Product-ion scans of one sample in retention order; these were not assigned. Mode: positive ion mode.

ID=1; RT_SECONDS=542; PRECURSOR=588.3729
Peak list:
165.0143 5.80
171.0279 3.03
190.9953 12.36
209.0045 54.15
210.0091 4.69
237.0005 100.00
238.0018 7.97
255.0099 59.77
311.0737 9.15
$$$$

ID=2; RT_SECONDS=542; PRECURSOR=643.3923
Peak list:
125.1250 3.79
150.0837 3.99
151.1069 3.91
167.0612 4.57
179.1011 3.79
205.0813 4.97
215.1751 12.59
223.0173 6.27
239.0157 4.69
249.0005 13.45
249.0697 3.91
253.0339 4.22
267.0117 69.34
285.0212 15.43
295.0089 11.13
297.2738 4.54
313.0157 27.49
323.0733 8.64
325.1955 10.49
327.2267 4.57
336.2701 4.06
337.1017 29.98
338.1052 10.25
338.2757 3.87
365.1360 15.70
371.2632 3.83
388.1017 4.06
397.1418 4.73
398.1568 5.60
425.1400 5.60
473.3394 4.38
529.3687 7.18
641.3893 4.30
641.4426 3.83
641.4695 4.18
643.3913 100.00
$$$$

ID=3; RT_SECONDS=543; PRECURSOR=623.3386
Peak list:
99.1175 5.81
107.0644 6.91
133.0893 9.17
145.1024 5.44
153.0838 5.62
176.0899 6.91
199.1277 5.87
207.0603 5.69
209.0757 5.38
221.0080 6.67
221.0540 7.34
225.1109 5.69
231.1355 5.56
250.1589 8.01
251.1263 5.32
277.2103 6.97
279.0595 15.47
313.2344 14.37
323.2943 7.34
325.2050 6.60
337.1030 12.29
338.1019 10.70
349.1695 5.44
357.2588 7.28
361.2169 6.54
441.4217 5.56
465.1942 5.62
493.2014 5.81
505.3257 5.62
511.2026 9.72
533.3683 9.41
549.2654 11.25
567.2777 11.61
621.3425 9.72
621.4135 75.54
623.3401 100.00
$$$$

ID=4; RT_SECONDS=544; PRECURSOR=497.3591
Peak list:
107.0838 11.90
109.0584 17.35
123.0365 16.66
123.1088 18.03
125.0867 17.69
127.1079 18.54
137.1308 12.93
139.1071 14.97
147.1128 32.50
149.1259 11.22
159.1169 11.22
165.0518 13.77
165.1235 16.16
175.1113 14.62
175.1438 14.97
189.0718 13.44
195.1286 11.05
208.1376 11.74
215.1752 11.74
227.1234 12.76
254.0366 16.83
287.2325 13.61
337.1694 16.32
340.0933 13.61
355.3035 15.99
372.2752 12.24
381.2730 60.35
382.2817 32.81
399.3381 17.00
423.2896 31.64
465.3355 22.11
468.3548 14.79
477.3266 29.93
494.3150 13.27
495.3344 23.97
497.3547 100.00
$$$$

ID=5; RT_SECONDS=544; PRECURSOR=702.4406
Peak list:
101.0555 14.87
237.1107 13.49
275.0509 11.22
293.0671 13.88
305.0620 28.93
317.2249 13.68
321.0632 29.93
322.0614 11.32
333.0591 26.68
337.1010 13.18
343.1524 10.63
349.0498 38.28
350.0609 14.07
351.0685 100.00
351.1885 12.10
355.0621 13.88
365.1327 35.62
367.0677 59.77
369.0800 71.83
377.3176 11.32
423.1261 24.01
425.1377 19.38
426.1462 11.81
479.1848 19.38
481.2196 11.71
493.3239 13.29
493.3796 10.63
611.2849 11.02
649.3224 22.53
687.4937 11.52
698.4775 16.24
698.9610 21.36
699.3612 10.83
699.4692 34.74
699.9568 20.28
700.4502 30.42
$$$$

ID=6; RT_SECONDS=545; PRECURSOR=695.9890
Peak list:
115.0735 100.00
117.0872 53.08
156.0917 23.45
157.1220 18.47
175.1253 30.98
177.1051 18.84
186.1190 23.08
231.1369 17.98
233.1725 54.30
244.1612 19.08
250.2045 14.70
269.7090 15.31
272.1758 18.96
289.2000 21.02
291.2166 24.79
301.1924 30.86
307.2125 14.70
325.2030 17.13
330.2218 16.16
337.1026 22.36
347.2422 17.49
355.3121 16.89
383.2035 24.30
387.2312 36.94
389.2426 15.19
445.2751 28.44
495.1810 21.02
503.3136 26.73
505.3443 25.15
561.3529 17.13
637.3229 18.10
679.4611 21.63
693.3827 31.59
693.4613 49.71
694.3738 17.37
694.4774 34.03
$$$$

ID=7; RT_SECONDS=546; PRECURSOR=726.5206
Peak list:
99.0723 15.64
117.0873 43.33
139.1089 20.57
157.1168 21.72
173.1134 15.95
175.1285 79.35
177.1072 16.69
186.1194 31.79
199.1245 18.26
215.1572 40.28
231.1388 19.09
233.1710 100.00
283.1679 15.84
291.2145 30.42
292.2126 17.63
302.2035 20.78
309.2208 15.95
313.1953 18.15
315.2900 16.69
349.2571 19.62
365.1349 16.69
371.2154 23.82
389.2474 21.09
397.3775 19.09
407.3003 20.57
447.2887 42.60
505.3450 32.32
523.3652 18.79
563.3671 17.42
621.4117 22.77
680.5021 15.95
723.3896 23.61
723.4684 51.95
724.3749 23.51
724.4772 18.79
726.5109 23.08
$$$$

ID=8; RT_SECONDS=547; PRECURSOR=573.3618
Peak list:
123.0362 3.40
139.0344 13.37
153.0143 3.17
153.0830 3.20
164.9086 3.01
165.0140 9.35
170.0378 3.11
183.0255 25.34
184.0239 3.01
193.0094 3.92
199.1502 3.69
211.0205 29.71
211.0575 4.17
212.0236 3.75
229.0401 3.30
239.0165 15.11
240.0163 3.37
241.0486 3.88
245.1495 3.14
257.0256 100.00
257.1007 3.63
258.0311 19.74
275.0384 5.73
319.2187 3.33
337.1033 6.05
366.1356 4.14
381.2265 4.92
440.2019 3.92
571.3319 4.01
571.3904 6.02
$$$$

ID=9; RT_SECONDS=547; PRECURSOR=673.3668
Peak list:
95.0468 2.76
100.1071 2.60
101.1013 2.35
123.0800 2.73
166.0859 2.93
179.0621 2.48
190.1133 2.40
245.0942 2.91
287.1167 2.46
293.0209 5.29
298.0182 2.38
313.2391 2.40
339.0396 2.30
344.1599 2.93
379.1329 2.71
379.2000 2.86
407.2004 55.32
408.2055 12.57
409.2053 5.14
410.2041 3.13
421.3500 3.63
443.1732 2.51
487.1688 7.01
499.2449 6.87
511.3656 2.68
543.2336 11.65
599.2989 3.73
600.2963 3.78
617.3082 17.96
618.2949 6.69
657.4672 3.53
670.4351 4.23
670.4870 3.33
671.4464 2.58
671.7462 3.71
673.3671 100.00
$$$$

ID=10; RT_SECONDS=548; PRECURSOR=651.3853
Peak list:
188.9967 4.34
195.1389 5.05
204.9897 3.54
207.0001 17.52
211.0945 3.77
232.9822 9.10
260.9740 4.09
263.0559 4.41
278.9866 86.96
279.9947 6.38
297.0018 19.04
335.0455 5.01
337.1019 100.00
338.1066 22.95
353.0637 12.46
409.1223 5.08
465.1791 4.30
649.4597 9.01
$$$$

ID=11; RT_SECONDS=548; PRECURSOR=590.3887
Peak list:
165.0157 4.48
167.0301 4.43
183.0270 8.79
211.0215 13.24
239.0161 11.90
257.0264 100.00
258.0292 9.05
275.0352 4.06
313.0916 4.95
$$$$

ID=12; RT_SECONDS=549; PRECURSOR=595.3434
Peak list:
95.0435 0.82
95.0815 0.81
136.1136 0.57
147.1120 0.95
167.0185 0.55
199.1301 0.81
211.0184 0.74
224.0394 0.68
257.0271 3.26
258.0279 2.60
259.0303 1.27
261.1838 0.57
277.0475 0.62
319.2250 0.65
367.2647 0.73
409.1463 0.89
421.2582 0.57
421.3533 0.68
427.1684 0.78
437.2099 0.81
465.2038 3.21
466.2055 1.49
483.2183 3.12
484.2202 0.62
493.2768 1.69
494.2724 0.74
521.2665 2.06
537.2625 1.03
539.2788 17.69
540.1769 0.64
540.2878 4.13
541.2916 1.01
592.3290 0.66
593.3462 1.51
593.4280 1.24
595.3429 100.00
$$$$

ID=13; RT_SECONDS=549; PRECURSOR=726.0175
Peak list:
115.0699 18.46
117.0874 72.95
137.1024 18.90
157.1190 16.15
175.1288 90.14
176.1371 11.19
186.1216 28.81
206.1393 12.15
215.1411 17.02
233.1708 100.00
234.1734 19.20
273.1909 14.81
291.2142 49.68
302.2031 20.24
309.2266 19.03
309.2774 14.15
313.1963 11.93
331.2116 18.32
349.2516 19.24
367.2707 12.89
389.2478 28.42
407.2978 15.98
447.2908 44.68
448.2915 17.50
465.3378 31.79
505.3348 22.60
506.3326 10.93
523.3839 11.62
563.3740 19.59
619.3918 11.02
621.4221 18.37
679.4596 19.32
717.5068 11.49
723.4702 21.81
724.0408 12.67
726.0107 24.38
$$$$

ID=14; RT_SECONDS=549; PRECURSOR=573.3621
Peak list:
79.0490 3.04
125.0887 3.10
139.0330 5.31
165.0163 8.76
167.0288 10.45
171.0264 43.36
172.0251 5.61
183.0274 18.44
184.0330 3.07
193.0112 4.28
196.9982 3.72
201.0420 4.01
211.0200 33.57
215.0152 5.76
227.0927 9.06
239.0160 22.81
243.0142 12.70
257.0269 100.00
258.0252 10.10
259.0295 3.34
275.0347 4.13
337.0997 5.26
399.2727 3.34
571.3882 8.53
$$$$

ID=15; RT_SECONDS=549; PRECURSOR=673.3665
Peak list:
227.1377 2.51
233.0661 2.90
251.1302 5.50
275.0523 3.85
277.0714 3.34
279.1200 4.09
293.0632 3.63
296.9995 3.56
303.1191 2.78
311.0307 2.70
323.0824 3.38
325.1985 3.02
334.1269 2.48
361.1197 3.67
379.2086 3.65
385.3715 2.73
396.1031 2.99
396.3740 2.90
407.2017 54.44
408.2041 5.89
411.1422 3.14
413.0894 2.75
431.1052 2.53
439.1986 2.46
455.3432 2.85
487.1648 2.60
489.1760 2.53
499.2538 2.85
537.3811 3.04
543.2318 5.94
571.2947 5.91
617.3036 10.13
618.3032 8.45
670.5107 2.43
671.4719 6.72
673.3688 100.00
$$$$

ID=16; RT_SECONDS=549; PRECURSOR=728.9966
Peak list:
115.0707 14.46
117.0868 26.24
159.1280 10.98
175.1302 27.72
186.1217 35.51
193.1387 6.79
215.1415 18.19
233.1710 26.91
234.1731 7.08
244.1641 13.29
251.1803 10.14
273.1862 13.33
291.2219 8.26
313.1864 10.06
331.2067 9.48
365.1398 7.29
371.2430 7.63
387.2287 8.13
389.2450 17.52
390.2487 11.91
445.2833 8.09
447.2885 42.35
448.2881 10.23
503.3174 9.48
505.3270 27.11
506.3442 8.80
563.3740 13.62
564.3669 11.86
621.4118 10.02
679.4557 19.37
726.0273 8.22
726.4763 27.95
726.5181 21.47
726.5802 11.94
727.4766 28.68
728.9954 100.00
$$$$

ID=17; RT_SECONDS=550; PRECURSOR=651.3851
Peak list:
127.1110 5.20
203.1760 3.66
204.9876 5.98
207.0029 23.01
217.0456 3.54
232.9801 8.89
234.9985 4.67
250.9910 13.92
260.9781 12.63
278.9884 100.00
279.9904 6.81
289.0475 4.04
296.9969 23.43
297.0981 3.33
298.0063 4.49
335.0506 16.05
337.0628 4.87
337.1035 97.80
338.1003 17.54
339.1163 6.60
353.0656 11.06
367.2759 4.22
391.1171 4.87
409.1276 5.32
442.3128 3.39
608.0547 4.37
649.4275 5.02
649.4667 4.25
$$$$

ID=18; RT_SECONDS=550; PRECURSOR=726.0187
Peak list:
108.0827 11.10
115.0706 14.89
117.0861 88.43
118.0897 10.93
137.1001 10.62
157.1175 20.36
159.1319 10.99
175.1291 100.00
176.1313 10.28
186.1197 34.89
197.1101 10.59
204.1482 11.81
215.1428 32.50
231.1577 11.67
233.1717 78.12
244.1641 23.82
251.1814 14.25
273.1802 13.51
291.2161 33.25
349.2541 32.59
367.2651 14.64
371.2359 11.67
389.2485 25.37
407.2961 18.15
425.3118 12.83
447.2934 29.35
465.3404 12.32
483.3495 10.25
503.3149 11.38
505.3330 27.59
563.3790 35.01
621.4145 25.66
679.4617 16.37
723.5448 12.66
724.4828 13.60
726.0231 22.40
$$$$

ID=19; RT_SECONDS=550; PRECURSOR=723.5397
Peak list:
115.0691 8.45
117.0869 66.94
137.1016 9.20
157.1171 27.39
158.1239 8.39
159.1334 13.02
173.1139 7.46
175.1306 100.00
176.1332 9.23
186.1198 18.31
215.1443 22.72
233.1726 82.08
244.1626 8.16
262.1961 6.74
291.2118 36.43
292.2173 8.01
309.2289 6.65
313.1968 11.14
331.2035 6.74
349.2568 22.40
350.2581 8.48
367.2699 8.36
389.2473 21.33
407.2980 20.17
425.3094 9.87
426.3154 6.68
447.2978 19.68
448.2990 8.42
465.3397 16.78
505.3243 21.56
542.4360 28.64
543.4408 14.44
563.3704 13.05
621.4144 12.45
679.4644 15.28
721.3730 21.58
$$$$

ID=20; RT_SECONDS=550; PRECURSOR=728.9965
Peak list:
99.0749 6.45
117.0852 18.18
133.0834 6.55
157.1003 14.71
157.1175 19.73
175.1288 29.68
176.1326 7.64
177.1144 6.52
183.2081 6.27
186.1178 29.48
197.1142 9.22
215.1431 15.74
233.1717 19.49
244.1629 11.18
255.1518 6.17
273.1787 9.11
291.2140 16.82
302.1962 9.29
331.2057 21.14
389.2489 30.13
445.2769 7.01
447.2868 13.77
448.2885 6.48
505.3357 31.00
506.3266 6.55
563.3748 18.65
564.3827 8.48
619.3930 6.24
621.4218 12.41
677.4468 6.90
679.4714 13.67
726.0187 12.37
726.4696 27.94
726.5334 9.25
727.4829 17.27
728.9993 100.00
$$$$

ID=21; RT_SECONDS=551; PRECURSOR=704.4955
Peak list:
85.0601 10.09
117.0836 9.88
138.0844 12.48
138.1026 10.79
140.0667 10.58
149.0549 7.71
158.0763 10.37
161.1305 7.43
175.1284 15.34
176.0892 11.56
203.1778 9.11
233.1715 12.40
247.1297 10.37
247.1945 8.27
305.0549 22.99
317.0016 7.99
341.0841 7.08
349.0231 9.95
351.0728 21.45
352.0729 11.77
365.1319 62.60
369.0809 20.18
377.3221 7.43
493.2690 7.29
496.3319 9.18
522.4053 8.90
524.4277 32.45
528.4107 7.08
540.4575 84.08
541.4629 29.22
542.4375 100.00
543.4460 45.14
544.4404 11.49
701.4347 13.94
701.5234 11.42
702.4506 18.23
$$$$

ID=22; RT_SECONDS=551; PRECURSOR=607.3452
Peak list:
125.0532 5.15
143.0654 6.09
165.1665 5.54
166.0857 8.03
173.1324 5.32
191.1222 5.21
195.0952 4.87
212.1591 5.04
233.1860 5.76
243.0169 6.87
251.0120 5.32
251.1064 4.87
256.1827 5.15
263.1564 5.21
271.0095 7.59
289.0418 6.70
345.2918 5.81
356.1393 5.54
366.1453 5.54
411.2234 6.53
412.3569 5.09
413.1667 5.37
477.2114 7.70
510.2939 7.48
530.4601 5.26
534.2949 6.09
549.2692 9.25
550.2662 8.42
551.2798 14.50
551.3524 5.54
552.2808 10.63
553.2678 9.80
554.2587 4.93
605.3263 21.48
605.4048 6.31
607.3457 100.00
$$$$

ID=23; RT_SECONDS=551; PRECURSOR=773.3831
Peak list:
137.0582 6.82
165.0878 6.63
175.1478 6.38
177.0514 7.07
193.1436 5.82
211.1365 5.88
230.1387 6.63
233.1523 5.94
244.7976 8.26
244.9771 5.38
271.1447 11.52
277.2173 7.82
292.2169 7.39
293.2349 7.01
298.9106 5.26
327.0581 5.19
327.2260 7.20
336.9972 5.94
375.1196 5.38
393.1029 5.19
397.3922 5.63
415.2618 6.38
416.3489 5.63
431.1136 8.14
432.3311 5.13
445.2556 7.01
476.2198 6.38
487.1759 10.45
527.2346 11.45
567.4351 5.69
699.3016 6.13
717.3216 9.01
770.5911 7.45
771.4645 17.09
771.5459 7.70
773.3781 100.00
$$$$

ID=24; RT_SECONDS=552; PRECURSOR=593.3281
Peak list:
133.1013 6.88
137.0934 5.12
153.0527 5.29
155.1079 6.34
169.0902 6.45
183.0249 5.84
199.1287 6.56
211.0177 15.64
239.0111 18.84
250.1409 5.01
257.0256 83.11
257.1882 5.34
258.0307 20.21
261.2153 7.21
277.0408 4.57
279.1930 5.34
295.2135 4.63
310.3285 6.67
314.1023 7.98
335.1471 5.01
370.1516 4.57
387.2924 5.29
390.1244 6.39
391.2103 7.87
399.2704 4.79
463.1989 12.12
465.2041 7.21
481.2061 13.16
491.2560 5.89
493.2906 4.96
493.3945 4.96
537.2707 31.27
538.2668 13.44
539.2784 23.40
591.4175 10.96
593.3315 100.00
$$$$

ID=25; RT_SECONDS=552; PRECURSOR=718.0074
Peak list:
87.0402 10.10
115.0710 12.77
117.0877 26.27
137.0946 7.00
158.1204 8.66
173.1167 6.93
175.1290 28.71
176.1364 7.57
186.1156 7.07
215.1354 8.29
233.1714 16.46
285.0584 6.78
289.1830 7.00
292.2172 7.50
309.2220 9.52
337.1016 11.98
378.3215 8.08
387.7981 8.01
407.2936 6.93
441.3603 6.71
483.3544 8.15
495.2440 6.93
541.4114 6.49
542.4374 8.08
549.3534 6.85
551.4646 7.43
556.4581 100.00
557.4550 20.85
558.4501 7.57
563.3849 7.29
674.5192 9.16
701.4841 16.16
714.3730 6.85
714.4289 10.82
715.4458 17.53
716.4794 9.02
$$$$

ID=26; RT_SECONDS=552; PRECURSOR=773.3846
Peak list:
121.0989 6.87
137.0943 8.25
153.0854 7.08
161.0986 6.32
199.1558 9.21
206.1190 5.84
247.1620 6.05
255.1671 5.64
259.0197 5.84
275.1960 5.70
292.2193 9.83
297.6942 5.64
309.7956 5.57
337.0968 12.85
357.1235 5.22
403.2080 5.64
408.7434 7.08
431.1038 22.40
433.1625 7.84
453.3259 5.50
457.2965 5.36
463.3555 6.94
487.1696 9.34
541.4847 7.29
593.5045 6.74
609.4012 5.57
633.3546 5.50
717.3356 19.65
728.4852 7.08
769.5418 6.05
769.6334 5.57
770.4895 7.08
770.5585 5.91
771.4710 18.63
771.5746 10.86
773.3823 100.00
$$$$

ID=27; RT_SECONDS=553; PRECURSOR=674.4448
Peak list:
133.0971 10.80
204.1494 9.53
205.0027 9.38
205.0804 12.13
231.0607 15.21
247.0583 9.22
251.0883 10.24
251.1258 29.79
259.0584 10.24
277.0686 37.99
279.1232 25.93
280.1227 26.49
295.0800 11.27
305.0255 8.83
305.0630 100.00
306.0667 15.12
306.1017 9.14
323.0732 93.21
325.0859 8.67
333.1277 27.49
337.0997 17.58
351.1393 12.29
365.1306 13.79
367.1057 11.74
379.1365 93.07
379.2196 11.98
380.1407 24.19
407.2001 51.61
408.2085 9.61
409.2040 10.64
435.2001 42.87
453.2059 14.26
488.1950 9.30
509.2815 17.88
543.2495 8.83
672.4722 9.22
$$$$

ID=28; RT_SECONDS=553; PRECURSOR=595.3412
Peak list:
109.0993 6.98
121.0544 8.34
135.1100 8.07
148.1249 7.79
149.0593 7.89
155.0816 7.71
157.1049 12.24
157.1386 10.33
199.1271 14.78
199.2280 7.71
223.1658 7.34
231.0680 6.71
235.0920 6.89
252.2385 9.06
258.0240 6.98
275.1683 7.71
281.1303 18.31
309.3230 6.89
335.1754 7.34
335.2485 10.25
337.0946 7.53
353.2863 6.89
355.3076 6.62
389.3075 7.98
435.1953 7.25
463.1990 8.89
537.2571 23.30
538.2786 6.62
539.2822 11.69
592.4985 11.43
592.6017 6.62
593.3164 40.70
593.4131 12.60
593.5182 11.51
593.6310 8.16
595.3430 100.00
$$$$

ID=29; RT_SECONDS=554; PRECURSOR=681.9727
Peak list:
175.1279 4.74
233.0300 3.21
233.1758 5.11
271.0806 4.39
285.0983 3.09
337.1049 15.59
338.1037 6.82
339.1057 4.34
345.1466 3.42
365.1306 29.52
366.1403 9.56
401.2134 3.98
679.4003 100.00
680.4056 36.28
$$$$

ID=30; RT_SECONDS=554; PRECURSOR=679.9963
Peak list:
99.0744 4.21
117.0871 14.85
137.1297 3.86
159.1319 5.80
175.1271 7.86
186.1204 4.77
200.1147 5.67
203.1239 6.40
215.1784 6.35
227.1274 4.12
229.1423 7.56
233.1700 8.42
237.1409 4.51
261.1645 6.48
271.0760 5.63
291.2152 7.82
308.0882 4.59
337.1023 37.80
338.1095 12.93
339.1101 4.25
341.1935 4.42
365.1345 100.00
366.1392 23.06
401.2120 5.02
407.3269 5.02
416.2319 6.44
438.3305 4.64
470.3304 5.45
487.3681 5.50
489.3649 4.94
516.4566 5.19
662.6441 3.91
677.3778 13.83
677.4634 4.21
678.3872 4.85
679.9878 4.59
$$$$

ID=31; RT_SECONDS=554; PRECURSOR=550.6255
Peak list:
105.0324 13.11
113.0950 5.79
125.0904 5.08
127.0689 6.20
130.0587 5.08
139.0696 8.33
139.1036 5.02
143.0856 7.62
157.1176 6.14
164.9244 6.09
165.1257 5.73
179.0448 5.14
191.1043 5.55
221.1157 4.67
225.0699 5.32
232.1725 5.14
235.1286 5.91
249.1067 6.38
277.0722 9.63
298.3369 7.21
369.2563 6.14
393.1904 5.44
394.2198 4.72
397.2929 10.63
421.1754 6.97
449.2462 25.88
450.2579 12.11
452.2672 6.20
465.3122 5.14
477.2469 46.78
478.2371 8.51
479.2713 5.85
495.2633 11.22
547.3500 4.72
547.3917 7.32
550.6261 100.00
$$$$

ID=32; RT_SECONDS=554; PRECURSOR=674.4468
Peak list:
149.0559 15.14
151.0780 8.97
168.9797 7.53
205.0830 23.60
211.0954 7.60
223.0613 9.90
249.0757 11.12
251.1222 20.87
259.0572 9.04
262.2387 8.47
277.0669 64.94
278.0681 12.84
279.1197 35.86
279.1594 8.18
281.0217 9.69
295.0807 23.24
305.0619 100.00
306.0676 14.84
323.0742 80.22
333.1326 15.78
337.0988 19.30
341.0797 15.64
351.1427 18.58
365.1381 20.52
379.1357 89.31
380.1376 29.42
389.1975 10.90
397.1422 9.90
407.2047 54.93
408.2054 20.52
415.2260 8.18
435.1976 29.05
436.2033 23.24
453.2154 9.97
671.4660 16.28
674.4377 15.71
$$$$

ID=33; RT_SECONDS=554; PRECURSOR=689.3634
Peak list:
169.0088 6.27
169.0426 5.43
176.1361 5.60
188.0221 5.43
197.0006 5.65
198.0115 6.27
207.0445 5.65
215.0131 14.16
216.0260 5.65
233.0850 5.26
254.0860 5.82
261.1043 5.93
282.0719 6.10
299.1367 5.65
321.2267 5.48
361.2361 6.94
397.2276 5.71
421.2283 5.15
423.1981 16.39
426.2811 7.44
479.2610 29.66
479.3746 5.60
480.2522 10.58
481.3665 5.82
495.3411 6.55
497.2274 5.65
497.2680 49.24
498.2861 19.81
633.2866 8.11
634.2913 5.20
685.4473 11.30
686.3936 5.60
686.9247 7.67
687.4200 42.31
687.4935 24.56
689.3617 100.00
$$$$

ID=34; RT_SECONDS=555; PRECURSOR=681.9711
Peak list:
117.0827 6.90
133.0845 5.48
175.1298 4.70
215.0159 3.52
233.1698 6.79
261.1653 4.54
271.0813 9.11
289.0908 3.19
337.1013 22.55
345.1529 8.62
365.1332 27.17
366.1381 8.13
367.1373 8.20
401.2159 12.72
457.2700 5.46
475.2908 3.05
509.4085 3.34
622.4235 3.61
679.4025 100.00
680.4037 74.71
$$$$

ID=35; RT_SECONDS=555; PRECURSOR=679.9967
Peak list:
115.0766 4.92
117.0924 9.75
159.1352 7.74
174.1465 4.83
200.1178 14.96
203.1370 5.98
205.1937 4.11
215.0158 7.12
215.1597 7.12
221.1386 5.21
233.1694 9.41
235.0901 4.40
249.2291 4.35
251.1260 4.11
271.0817 7.21
286.0989 5.64
309.2833 7.12
321.0572 4.78
337.1034 53.23
338.1059 16.92
345.1503 5.83
365.1312 100.00
366.1350 26.53
383.2067 6.40
419.1046 4.11
449.1925 4.16
453.3019 5.64
466.3391 4.59
495.2032 4.25
511.3376 5.06
563.3885 6.26
643.4396 4.59
676.3745 5.30
677.3824 10.51
677.4545 6.88
678.3958 11.19
$$$$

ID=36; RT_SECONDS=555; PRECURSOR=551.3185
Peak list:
90.0611 25.13
105.0274 16.15
135.1109 19.75
163.0715 23.07
197.0984 25.38
199.0923 19.24
219.2025 28.20
235.0351 17.69
238.0393 22.56
274.1750 22.05
299.3443 36.40
309.1187 17.18
338.2312 19.49
359.2319 17.44
390.1069 14.62
421.3519 18.71
449.2519 70.76
450.2585 25.64
454.2776 17.95
468.2701 14.87
477.2490 100.00
497.2551 19.24
497.2924 20.51
513.4138 21.80
520.3698 14.62
532.3953 22.56
537.3733 21.54
549.3506 33.34
549.4152 28.71
551.3186 29.49
$$$$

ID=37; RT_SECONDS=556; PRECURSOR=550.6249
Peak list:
95.0795 5.63
139.1057 5.08
140.1182 7.69
157.1186 5.02
167.1768 5.08
169.0818 8.17
181.1137 3.87
199.1305 18.04
200.1306 15.55
205.1178 3.93
221.1126 4.36
232.2069 5.51
250.1390 6.54
257.0446 4.42
262.2500 3.51
267.0817 5.02
274.1633 3.69
277.1423 6.90
283.2055 3.57
296.2422 5.21
343.1928 3.87
381.3492 3.69
399.3023 4.30
409.3312 3.45
412.3539 4.12
449.2528 15.49
450.2515 5.81
451.2528 4.96
467.3452 5.39
477.2608 4.42
478.2300 4.54
479.2724 3.51
486.3720 4.66
491.3440 4.30
495.2472 5.21
550.6240 100.00
$$$$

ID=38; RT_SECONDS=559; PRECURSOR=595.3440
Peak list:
81.0671 5.21
111.0779 3.09
114.9594 4.97
133.0823 3.83
138.9504 3.26
139.9977 4.07
147.1153 2.97
148.1149 2.89
153.1255 3.62
166.9154 3.42
193.1558 4.44
199.1294 4.15
201.0766 3.67
215.1587 3.46
220.1251 3.38
258.0291 4.07
259.0329 6.31
269.0995 3.70
270.1853 3.18
271.1587 3.46
283.1778 5.46
309.2783 13.76
310.2803 2.89
310.3093 2.97
332.2150 3.34
336.1945 3.34
415.3626 3.01
421.3513 4.72
437.2247 4.48
465.2101 5.74
521.2701 3.99
529.3364 3.62
539.2838 26.15
540.2819 5.09
559.3548 3.46
595.3438 100.00
$$$$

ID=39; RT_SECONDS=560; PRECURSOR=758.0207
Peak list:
117.0873 27.25
143.1032 10.07
175.1299 26.37
186.1193 21.93
233.0398 9.41
233.1698 22.52
234.1695 9.11
244.1632 14.44
251.1826 14.67
273.1861 30.52
389.2514 32.53
429.2779 11.33
447.2947 26.15
505.3248 11.33
542.4927 21.93
560.5041 57.49
560.5541 9.78
561.5015 40.15
563.3746 10.52
564.3857 12.00
578.5202 12.22
621.4161 27.19
622.4235 9.85
679.4634 18.75
709.4389 9.55
722.5606 37.55
723.4965 10.00
723.5554 17.40
737.4877 14.81
738.4985 12.59
755.0309 10.37
755.4306 26.66
755.5341 23.55
756.0585 16.08
756.4385 23.26
758.0142 100.00
$$$$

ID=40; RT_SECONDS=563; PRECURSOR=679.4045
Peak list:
105.0303 8.25
109.0958 6.60
123.1157 7.09
147.0426 7.57
165.0898 5.91
207.0933 6.67
207.2071 5.98
243.1398 7.57
251.1316 6.46
275.0534 5.36
278.2552 6.05
281.2157 7.01
321.0617 9.28
335.0429 5.50
335.2133 5.85
337.1086 19.46
338.1051 10.11
357.1368 5.57
365.1315 46.56
366.1384 10.11
403.2137 5.85
418.2176 6.46
423.2035 5.57
448.4164 5.85
458.2548 7.43
477.2213 5.43
549.2584 15.54
577.3138 5.98
621.3338 7.43
623.3467 10.25
648.4642 5.71
662.6597 6.46
663.5989 5.85
677.3784 54.49
677.4610 8.67
679.4075 100.00
$$$$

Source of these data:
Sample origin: Homo sapiens
Mass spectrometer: maXis
Study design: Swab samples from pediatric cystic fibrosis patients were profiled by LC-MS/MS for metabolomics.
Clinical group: pediatric cystic fibrosis
Method: maXis LC-MS/MS
Title: Pediatric CF samples
